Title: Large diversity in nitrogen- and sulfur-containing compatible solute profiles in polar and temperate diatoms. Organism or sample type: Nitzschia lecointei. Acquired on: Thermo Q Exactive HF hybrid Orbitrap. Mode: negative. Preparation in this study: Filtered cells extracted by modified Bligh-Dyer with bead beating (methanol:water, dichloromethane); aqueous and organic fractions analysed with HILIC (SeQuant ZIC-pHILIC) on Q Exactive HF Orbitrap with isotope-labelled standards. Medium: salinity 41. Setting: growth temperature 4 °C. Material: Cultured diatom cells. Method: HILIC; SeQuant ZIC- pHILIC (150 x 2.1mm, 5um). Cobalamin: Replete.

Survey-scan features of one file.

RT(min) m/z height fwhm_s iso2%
5.17 105.045 6.2e5 6 -
5.17 121.051 5.8e5 6 -
5.17 171.067 5.4e5 7 -
5.17 145.051 5.2e5 6 -
5.17 133.051 4.2e5 7 -
5.17 186.078 3.4e5 7 -
5.17 163.062 2.5e5 7 -
5.17 122.035 2.4e5 6 -
5.20 74.992 1.2e5 22 -
5.22 65.997 1.2e5 6 -
5.22 239.140 1.0e5 15 -
5.23 114.935 5.3e5 18 -
5.23 261.096 3.8e5 30 -
5.23 311.169 1.9e5 96 -
5.23 121.028 1.8e5 58 -
5.23 61.010 1.5e5 9 -
5.23 283.637 8.7e4 36 -
5.25 227.444 2.2e5 33 -
5.26 61.004 2.8e5 9 -
5.26 60.947 2.0e5 6 -
5.26 293.176 1.2e5 14 -
5.28 130.040 2.2e5 15 -
5.29 213.074 2.5e5 6 -
5.31 60.957 2.9e5 14 -
5.31 199.170 1.7e5 58 -
5.37 101.023 9.4e4 6 -
5.40 65.013 2.8e5 9 -
5.40 61.036 2.2e5 12 -
5.40 95.024 1.5e5 31 -
5.40 171.067 1.3e5 9 -
5.40 146.024 1.1e5 19 -
5.40 202.028 1.0e5 9 -
5.42 60.869 5.5e5 24 -
5.42 61.115 5.4e5 18 -
5.42 140.035 1.6e5 29 -
5.42 197.042 1.3e5 19 -
5.45 114.935 5.5e5 13 -
5.45 60.957 3.4e5 19 -
5.49 135.050 2.3e5 19 -
5.49 129.055 1.2e5 9 -
